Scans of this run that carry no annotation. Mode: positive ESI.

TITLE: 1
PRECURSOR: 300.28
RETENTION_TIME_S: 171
91.06; 4
140.14; 9
165.05; 4
165.14; 3
167.48; 3
173.10; 4
197.13; 4
209.15; 4
216.94; 3
220.94; 3
223.09; 5
223.94; 3
224.10; 3
227.11; 3
227.57; 3
232.21; 4
235.17; 5
241.59; 3
249.12; 3
257.17; 3
257.25; 5
260.61; 4
261.04; 3
264.74; 4
266.40; 4
291.76; 4
298.00; 3
300.28; 100
//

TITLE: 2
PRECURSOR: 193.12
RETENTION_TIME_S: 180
101.83; 6
107.97; 4
108.09; 4
109.96; 5
117.01; 5
123.97; 6
127.51; 5
129.06; 6
133.06; 5
135.05; 4
137.10; 7
140.03; 5
141.05; 5
146.00; 4
150.95; 4
157.02; 5
164.12; 5
165.07; 5
166.99; 5
167.15; 6
170.03; 5
170.47; 6
172.55; 7
173.13; 5
180.08; 5
189.99; 4
191.03; 5
193.12; 100
//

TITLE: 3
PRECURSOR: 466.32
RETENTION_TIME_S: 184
185.13; 4
199.15; 5
209.13; 4
227.14; 5
319.24; 7
337.25; 26
338.26; 6
412.28; 100
413.29; 32
430.29; 60
431.30; 14
448.30; 15
449.31; 7
466.31; 10
//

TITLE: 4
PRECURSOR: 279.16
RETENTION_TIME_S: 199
100.08; 5
101.00; 13
104.33; 5
147.29; 5
150.84; 5
153.05; 5
169.59; 4
170.98; 5
177.05; 4
193.13; 5
198.43; 5
199.12; 4
203.10; 100
204.11; 12
211.10; 4
221.11; 10
236.05; 5
252.11; 5
261.15; 5
277.14; 5
279.10; 5
279.16; 9
//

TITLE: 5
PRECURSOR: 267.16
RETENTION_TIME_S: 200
109.10; 4
139.01; 4
143.24; 4
151.08; 4
163.15; 3
179.11; 3
181.05; 3
200.96; 4
203.07; 3
205.58; 4
211.08; 4
214.90; 3
219.05; 4
221.15; 4
225.07; 3
232.14; 4
233.19; 4
239.11; 4
244.09; 3
249.14; 4
259.08; 3
265.14; 13
267.11; 3
267.16; 100
//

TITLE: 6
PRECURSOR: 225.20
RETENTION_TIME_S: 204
94.66; 10
100.12; 9
115.97; 8
118.07; 8
121.10; 12
122.10; 8
123.12; 8
123.47; 9
139.01; 11
141.55; 10
142.06; 9
143.12; 7
149.13; 8
158.07; 8
174.97; 8
179.99; 10
180.70; 9
183.14; 8
191.00; 8
193.05; 8
196.94; 12
197.09; 10
203.95; 12
206.61; 8
213.10; 8
223.07; 8
223.13; 14
225.20; 100
//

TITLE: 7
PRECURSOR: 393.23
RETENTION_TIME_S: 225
119.01; 8
137.06; 6
163.07; 6
168.93; 8
175.08; 7
186.58; 8
191.11; 9
194.13; 7
205.09; 10
213.06; 8
229.57; 6
236.10; 8
238.11; 8
267.10; 7
283.08; 8
291.16; 7
313.18; 10
317.61; 6
320.09; 6
321.25; 9
325.56; 6
327.23; 6
345.17; 6
347.18; 34
354.12; 6
390.26; 9
391.21; 21
393.22; 100
//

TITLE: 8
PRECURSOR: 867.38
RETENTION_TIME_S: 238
377.10; 5
385.20; 7
398.85; 6
437.19; 9
438.19; 7
439.20; 6
453.10; 6
453.17; 100
454.17; 31
455.17; 19
456.18; 9
573.76; 7
623.13; 5
755.73; 5
778.74; 5
//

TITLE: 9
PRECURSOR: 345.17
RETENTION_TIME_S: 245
137.06; 8
139.08; 6
150.11; 9
150.93; 9
161.06; 7
177.05; 6
189.12; 6
191.07; 6
201.12; 7
209.11; 6
209.16; 7
217.09; 7
252.88; 7
263.19; 6
269.15; 6
270.53; 6
272.05; 6
273.98; 7
296.88; 7
304.16; 7
309.15; 6
316.11; 9
319.91; 7
328.13; 6
343.15; 8
343.17; 6
343.23; 6
345.17; 100
//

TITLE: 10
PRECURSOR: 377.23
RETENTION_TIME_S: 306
110.97; 7
173.14; 8
223.14; 6
251.13; 7
275.97; 5
289.18; 4
290.17; 7
304.04; 6
332.89; 7
360.23; 6
363.06; 5
371.04; 6
375.15; 6
375.21; 100
375.28; 17
377.23; 14
377.30; 6
//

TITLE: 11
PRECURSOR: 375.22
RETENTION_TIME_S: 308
121.11; 4
140.14; 4
155.12; 4
173.01; 3
183.53; 3
220.94; 4
226.97; 3
252.91; 3
253.02; 3
253.80; 3
260.05; 4
263.13; 3
300.09; 3
301.17; 3
303.12; 3
312.18; 3
328.07; 5
331.19; 2
347.90; 4
373.20; 9
373.25; 2
374.89; 3
375.09; 2
375.21; 100
375.29; 16
375.36; 3
//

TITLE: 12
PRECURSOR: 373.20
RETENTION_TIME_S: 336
149.13; 16
167.07; 13
174.12; 12
180.10; 12
205.00; 16
221.06; 13
256.91; 15
259.12; 16
273.14; 16
277.14; 12
279.15; 21
287.17; 17
289.18; 17
289.22; 12
295.44; 18
301.18; 27
308.92; 13
315.15; 14
329.17; 100
330.17; 13
330.20; 14
341.85; 15
343.23; 12
357.20; 15
371.10; 15
371.16; 47
371.22; 16
373.20; 73
//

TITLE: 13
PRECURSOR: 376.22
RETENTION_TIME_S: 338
273.15; 18
287.19; 17
291.19; 19
292.09; 15
295.19; 19
297.18; 24
305.17; 16
310.00; 19
314.18; 17
317.23; 22
329.17; 38
338.94; 18
342.21; 18
348.14; 16
358.20; 16
359.25; 20
360.21; 21
361.25; 11
376.22; 100
376.28; 34
//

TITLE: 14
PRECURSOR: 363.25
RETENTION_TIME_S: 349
103.94; 6
122.07; 5
147.12; 5
153.07; 6
185.13; 5
190.87; 5
220.99; 5
226.95; 11
229.12; 5
230.94; 5
259.22; 7
266.65; 5
274.85; 6
282.90; 6
286.31; 8
287.21; 5
291.05; 5
297.19; 6
300.87; 5
305.92; 5
327.91; 7
361.16; 5
361.20; 8
361.24; 29
363.21; 4
363.25; 100
//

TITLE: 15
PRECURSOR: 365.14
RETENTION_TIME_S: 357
79.58; 6
94.04; 8
107.09; 9
109.10; 8
161.10; 7
176.05; 7
177.08; 7
207.11; 7
224.18; 7
226.95; 8
230.15; 7
248.17; 9
250.94; 7
281.19; 8
286.92; 7
289.18; 7
317.21; 7
321.90; 7
341.00; 7
345.21; 10
345.25; 11
362.24; 8
363.17; 7
363.25; 82
363.42; 7
365.13; 100
365.20; 12
365.26; 12
//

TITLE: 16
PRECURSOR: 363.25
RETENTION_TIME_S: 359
107.09; 6
113.95; 7
117.07; 9
125.09; 5
145.08; 6
187.14; 7
207.14; 6
214.92; 5
226.95; 4
237.94; 5
279.09; 5
279.89; 9
283.90; 7
286.32; 6
306.89; 7
311.88; 7
324.90; 8
326.01; 9
328.94; 5
334.88; 5
361.24; 19
363.15; 5
363.20; 6
363.25; 100
363.37; 6
//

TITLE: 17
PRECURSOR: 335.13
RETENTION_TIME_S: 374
142.02; 6
145.11; 7
147.12; 7
151.11; 8
177.12; 7
193.30; 7
220.94; 8
222.15; 9
224.13; 9
230.80; 7
238.94; 8
251.93; 9
253.16; 7
256.93; 9
275.04; 7
291.19; 11
308.94; 9
311.01; 7
317.14; 7
319.23; 7
333.12; 7
333.15; 14
333.19; 7
335.05; 9
335.13; 100
335.18; 11
335.22; 10
335.25; 8
//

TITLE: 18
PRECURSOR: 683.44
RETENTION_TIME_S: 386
95.05; 6
167.09; 4
184.12; 4
200.10; 3
288.14; 4
301.14; 4
377.23; 3
383.20; 5
386.25; 3
403.25; 5
406.23; 3
408.22; 4
412.17; 4
449.24; 5
517.79; 5
529.10; 5
547.28; 4
564.85; 4
585.79; 4
624.34; 5
625.26; 4
628.73; 4
635.77; 4
639.40; 4
679.46; 4
681.55; 3
683.43; 100
683.53; 4
//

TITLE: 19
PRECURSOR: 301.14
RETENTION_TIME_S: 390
117.10; 4
131.08; 4
141.17; 3
142.97; 3
154.37; 5
161.17; 3
173.11; 4
226.89; 3
227.23; 4
245.07; 5
250.57; 3
259.28; 3
259.91; 3
265.43; 3
269.51; 4
269.91; 5
276.95; 4
279.09; 5
281.96; 3
295.68; 3
301.14; 100
301.21; 4
//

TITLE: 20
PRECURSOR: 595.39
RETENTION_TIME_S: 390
155.07; 5
229.11; 4
243.11; 5
244.90; 4
301.14; 9
301.23; 4
303.19; 8
303.21; 5
305.21; 4
306.17; 4
315.19; 4
317.21; 10
331.18; 4
347.17; 5
368.18; 3
404.82; 4
412.89; 4
424.89; 3
444.89; 3
457.04; 4
469.23; 3
501.28; 6
512.13; 3
516.14; 3
524.27; 4
589.52; 4
595.38; 100
595.53; 3
//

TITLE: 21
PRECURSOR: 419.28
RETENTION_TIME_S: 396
149.02; 3
159.12; 3
165.03; 2
167.08; 2
171.07; 3
219.09; 2
235.10; 5
275.12; 11
291.13; 2
293.13; 2
301.15; 3
311.25; 2
314.88; 3
348.35; 3
349.16; 2
353.26; 3
367.22; 2
375.01; 3
376.16; 3
377.08; 3
395.93; 3
397.83; 3
401.10; 3
417.22; 2
417.29; 3
419.18; 24
419.28; 100
419.41; 3
//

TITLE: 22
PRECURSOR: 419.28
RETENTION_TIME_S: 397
109.06; 3
139.37; 3
142.06; 3
156.10; 2
206.09; 3
209.05; 2
217.12; 3
219.11; 3
237.11; 3
257.14; 3
264.94; 2
275.12; 10
280.38; 3
293.13; 5
304.62; 3
308.88; 2
309.18; 3
312.69; 3
332.00; 3
333.18; 3
339.33; 3
371.87; 3
378.88; 3
386.98; 3
399.94; 2
417.20; 3
419.19; 26
419.28; 100
//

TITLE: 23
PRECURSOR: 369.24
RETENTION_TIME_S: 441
122.06; 4
141.96; 4
157.89; 4
161.13; 3
179.11; 4
193.16; 4
207.10; 4
218.92; 3
263.19; 4
272.29; 4
283.21; 3
298.99; 3
301.18; 4
303.15; 4
325.24; 3
327.12; 3
327.21; 3
331.17; 3
367.17; 6
367.22; 21
369.24; 100
//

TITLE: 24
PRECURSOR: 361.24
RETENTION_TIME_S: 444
110.04; 5
121.03; 6
123.04; 7
133.09; 5
163.15; 5
173.10; 11
179.11; 9
193.12; 8
219.13; 6
223.13; 13
233.15; 8
234.16; 15
235.13; 86
235.17; 14
236.14; 18
237.14; 6
274.19; 100
275.16; 14
275.19; 10
291.19; 6
306.18; 9
307.18; 7
315.19; 23
343.23; 14
344.23; 14
359.22; 28
361.17; 9
361.24; 72
//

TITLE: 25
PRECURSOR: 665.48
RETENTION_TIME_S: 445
169.06; 8
173.09; 8
179.10; 9
233.15; 9
267.17; 9
275.16; 10
287.21; 8
296.08; 7
296.92; 8
301.17; 9
314.19; 7
315.19; 14
327.18; 8
329.21; 8
341.21; 7
343.22; 25
344.23; 6
369.25; 7
425.25; 6
425.31; 7
468.79; 7
607.39; 7
609.26; 8
621.94; 7
662.69; 7
663.46; 17
665.41; 8
665.47; 100
//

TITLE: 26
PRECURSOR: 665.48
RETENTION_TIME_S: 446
169.11; 6
181.09; 8
187.11; 6
194.13; 6
226.94; 6
234.16; 7
273.19; 6
281.92; 6
287.09; 8
299.16; 6
307.20; 7
309.17; 6
315.19; 8
324.23; 8
330.91; 6
343.22; 21
345.24; 6
383.25; 6
384.22; 6
385.23; 10
439.20; 5
494.74; 6
524.38; 6
588.47; 5
662.46; 6
663.37; 6
663.45; 20
665.48; 100
//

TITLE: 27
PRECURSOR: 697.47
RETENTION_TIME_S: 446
162.06; 5
233.15; 6
234.16; 7
235.13; 10
263.16; 4
274.19; 5
275.16; 6
289.18; 5
314.18; 8
315.19; 36
316.20; 4
341.21; 5
342.21; 5
343.22; 15
344.23; 4
359.22; 26
360.23; 18
361.23; 100
361.29; 4
362.24; 18
377.23; 4
424.89; 5
697.46; 7
//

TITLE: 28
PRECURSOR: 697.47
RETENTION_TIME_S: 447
223.13; 5
233.15; 6
234.16; 17
235.14; 13
237.16; 5
251.17; 5
268.16; 5
274.20; 5
275.16; 14
276.16; 8
287.16; 5
290.17; 6
293.90; 6
314.18; 6
315.19; 16
316.19; 7
331.19; 6
343.22; 18
344.23; 9
345.23; 7
347.53; 5
359.22; 31
360.22; 16
361.24; 100
362.23; 38
377.25; 5
571.41; 7
697.46; 13
//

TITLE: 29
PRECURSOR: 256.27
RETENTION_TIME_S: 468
123.08; 6
131.17; 7
132.02; 7
144.09; 6
149.13; 5
165.14; 6
171.11; 5
175.15; 5
188.99; 5
201.91; 5
208.19; 4
216.95; 5
229.13; 5
229.22; 6
232.93; 5
233.09; 6
238.18; 4
241.14; 4
241.19; 5
256.16; 6
256.26; 100
256.34; 5
//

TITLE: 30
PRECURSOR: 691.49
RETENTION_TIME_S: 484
150.69; 6
192.75; 6
205.69; 5
226.95; 6
262.15; 5
275.16; 4
280.88; 4
343.21; 5
345.17; 4
345.24; 100
346.20; 4
346.24; 36
348.24; 5
363.24; 6
369.24; 90
370.24; 45
371.25; 18
372.25; 7
373.14; 4
373.23; 5
400.88; 4
412.03; 4
458.33; 5
486.87; 5
573.16; 5
625.87; 5
630.15; 5
691.46; 9
//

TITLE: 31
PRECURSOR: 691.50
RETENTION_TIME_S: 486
78.17; 6
179.11; 4
181.13; 5
226.87; 5
226.96; 5
284.27; 6
294.24; 5
338.86; 6
345.24; 100
346.24; 27
347.25; 4
350.90; 5
363.25; 4
365.13; 4
368.25; 6
369.24; 61
370.24; 15
371.25; 4
371.29; 5
420.89; 4
463.21; 4
553.83; 4
691.46; 12
//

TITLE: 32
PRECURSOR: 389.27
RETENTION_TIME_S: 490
110.03; 8
130.04; 7
132.05; 7
151.11; 8
168.07; 7
171.11; 8
178.11; 10
180.07; 7
189.12; 9
200.18; 8
211.11; 8
218.09; 11
219.10; 17
238.56; 8
259.13; 8
262.25; 8
263.18; 9
272.18; 9
291.18; 6
292.20; 7
313.19; 9
313.32; 7
361.30; 10
369.24; 8
372.26; 7
387.27; 13
389.26; 100
//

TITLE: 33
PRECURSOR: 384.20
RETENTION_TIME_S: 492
172.79; 7
180.08; 7
208.10; 8
255.17; 7
272.07; 11
273.06; 14
279.61; 9
280.91; 7
286.32; 9
301.90; 7
310.17; 8
323.13; 7
381.30; 7
384.19; 100
384.26; 7
384.36; 7
//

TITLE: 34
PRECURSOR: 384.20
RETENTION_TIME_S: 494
96.76; 2
128.07; 2
137.13; 2
179.06; 2
195.08; 3
199.54; 2
215.18; 2
219.06; 2
224.90; 2
255.17; 2
259.13; 2
269.99; 2
272.07; 13
273.07; 3
303.22; 2
304.26; 3
306.13; 2
309.67; 2
331.22; 2
335.86; 2
336.26; 2
341.19; 2
349.84; 2
355.19; 2
381.30; 3
384.15; 4
384.19; 100
384.39; 4
//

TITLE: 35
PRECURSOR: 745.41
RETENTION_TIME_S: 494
384.19; 100
385.20; 29
386.20; 5
387.24; 6
389.27; 12
//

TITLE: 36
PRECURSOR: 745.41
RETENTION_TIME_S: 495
181.08; 7
200.96; 9
201.96; 10
211.15; 8
219.10; 10
272.08; 9
291.03; 9
292.89; 7
310.92; 9
318.86; 8
343.71; 12
363.23; 9
381.29; 10
384.19; 100
385.19; 47
386.20; 7
386.85; 7
387.16; 7
389.27; 12
395.17; 8
397.28; 7
402.20; 13
428.85; 7
541.89; 7
599.30; 7
611.22; 9
611.96; 7
691.05; 7
//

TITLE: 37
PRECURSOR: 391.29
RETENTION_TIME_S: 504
135.06; 5
170.12; 5
173.09; 5
220.15; 7
226.95; 5
246.16; 5
251.01; 5
254.98; 6
261.15; 4
286.01; 5
346.09; 5
359.78; 5
360.71; 6
388.26; 5
389.22; 7
389.26; 44
391.15; 3
391.23; 5
391.28; 100
//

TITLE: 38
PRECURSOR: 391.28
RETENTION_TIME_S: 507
123.12; 4
158.96; 6
220.93; 4
222.10; 5
223.07; 4
239.12; 4
251.16; 5
260.95; 5
264.17; 5
264.96; 7
282.10; 4
287.15; 4
300.82; 4
310.87; 5
319.15; 4
327.15; 5
342.90; 4
344.38; 4
350.81; 5
350.89; 7
351.88; 5
358.65; 5
360.85; 4
368.80; 5
388.24; 5
389.26; 9
391.23; 4
391.28; 100
//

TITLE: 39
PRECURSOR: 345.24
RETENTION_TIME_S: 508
129.07; 6
155.10; 6
174.99; 5
245.11; 5
276.93; 4
281.21; 6
287.76; 5
301.22; 8
324.36; 5
328.32; 6
339.26; 5
343.23; 5
343.26; 5
345.12; 5
345.15; 5
345.24; 100
//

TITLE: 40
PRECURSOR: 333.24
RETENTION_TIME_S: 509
81.08; 9
125.13; 7
130.00; 11
189.05; 7
221.23; 7
235.17; 7
265.14; 8
271.19; 6
272.88; 9
277.15; 7
295.29; 6
313.28; 4
327.97; 6
333.20; 4
333.24; 100
//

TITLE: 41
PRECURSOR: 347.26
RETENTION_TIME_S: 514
149.09; 8
160.04; 10
182.02; 8
185.95; 9
187.15; 11
196.14; 8
235.14; 8
265.13; 11
278.91; 8
285.23; 8
303.24; 6
304.92; 8
328.39; 11
345.24; 50
347.17; 15
347.26; 100
//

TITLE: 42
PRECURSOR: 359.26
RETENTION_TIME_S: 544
158.97; 9
205.19; 6
220.93; 5
221.93; 7
224.14; 6
226.95; 6
250.08; 7
261.15; 6
269.30; 6
288.91; 4
290.92; 7
292.96; 6
330.96; 6
341.21; 5
341.30; 10
357.23; 5
359.16; 10
359.26; 100
359.37; 5
359.40; 6
//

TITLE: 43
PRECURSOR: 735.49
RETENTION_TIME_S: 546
107.96; 6
226.96; 13
252.88; 6
269.31; 6
306.52; 7
329.22; 6
347.25; 6
371.16; 5
373.26; 6
375.13; 6
375.28; 11
381.30; 100
382.30; 17
400.51; 5
417.82; 6
421.24; 8
508.26; 5
626.08; 6
639.80; 7
664.47; 6
687.44; 6
698.78; 7
704.42; 6
731.46; 6
735.50; 6
//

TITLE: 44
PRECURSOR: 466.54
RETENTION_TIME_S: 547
128.95; 2
182.28; 2
216.59; 3
226.96; 4
240.27; 2
249.10; 2
268.79; 2
270.32; 4
306.20; 3
313.27; 2
321.87; 2
326.90; 2
363.33; 2
381.29; 2
385.13; 2
391.30; 2
397.27; 3
409.24; 2
412.28; 2
434.26; 3
463.32; 2
466.29; 2
466.38; 2
466.54; 100
466.65; 2
//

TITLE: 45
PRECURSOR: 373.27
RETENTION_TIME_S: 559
90.70; 8
127.11; 5
156.98; 6
218.87; 7
227.96; 7
244.42; 7
259.24; 5
309.28; 6
331.21; 5
370.26; 5
373.14; 5
373.22; 10
373.27; 100
//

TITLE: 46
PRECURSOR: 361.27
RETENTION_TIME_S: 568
50.21; 2
112.37; 2
113.13; 3
123.12; 3
140.97; 2
149.02; 5
158.96; 11
185.89; 2
226.95; 8
227.96; 3
239.04; 2
262.15; 3
263.11; 2
267.26; 2
269.27; 2
285.27; 3
301.17; 2
321.29; 2
322.85; 2
323.24; 2
329.56; 3
331.29; 3
339.95; 2
341.31; 6
342.30; 2
344.82; 2
361.27; 100
361.44; 2
//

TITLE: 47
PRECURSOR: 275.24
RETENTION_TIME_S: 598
93.07; 7
95.09; 7
96.09; 5
107.08; 5
109.10; 13
117.07; 10
119.08; 6
121.11; 8
131.09; 6
137.09; 5
149.10; 6
149.13; 5
159.12; 12
162.46; 5
163.08; 6
163.11; 6
187.69; 6
191.18; 9
219.13; 5
247.24; 6
248.24; 7
254.06; 7
257.22; 16
258.23; 9
273.14; 9
275.09; 8
275.12; 7
275.24; 100
//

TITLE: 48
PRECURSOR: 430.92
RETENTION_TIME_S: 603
124.00; 6
135.05; 5
158.96; 13
179.00; 5
184.89; 11
226.95; 100
227.96; 15
228.96; 6
247.18; 6
297.33; 7
340.24; 6
342.74; 6
388.23; 6
388.85; 5
395.07; 6
403.32; 5
406.45; 8
427.15; 9
428.30; 7
429.30; 9
430.78; 7
431.13; 8
431.25; 7
//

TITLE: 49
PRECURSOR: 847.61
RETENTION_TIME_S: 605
375.29; 100
376.29; 39
377.29; 5
495.30; 38
496.30; 16
497.31; 6
//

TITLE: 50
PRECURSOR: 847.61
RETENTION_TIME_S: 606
375.29; 100
376.29; 27
377.29; 7
495.30; 40
496.30; 18
497.31; 6
//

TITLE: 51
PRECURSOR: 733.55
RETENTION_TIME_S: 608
158.96; 14
218.92; 7
226.95; 16
259.92; 9
264.08; 7
294.94; 10
327.98; 11
362.93; 5
375.20; 7
375.29; 100
376.29; 48
377.20; 16
377.29; 27
378.32; 9
430.91; 7
451.39; 10
460.78; 7
634.87; 6
732.00; 8
733.54; 40
733.64; 7
733.84; 9
//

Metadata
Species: Cyanobacteria
Acquired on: maXis
Preparation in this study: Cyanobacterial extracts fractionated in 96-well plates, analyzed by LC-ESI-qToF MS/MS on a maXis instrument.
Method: LC-ESI-qToF MS/MS, maXis
Data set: Cyanobacteria
Accession: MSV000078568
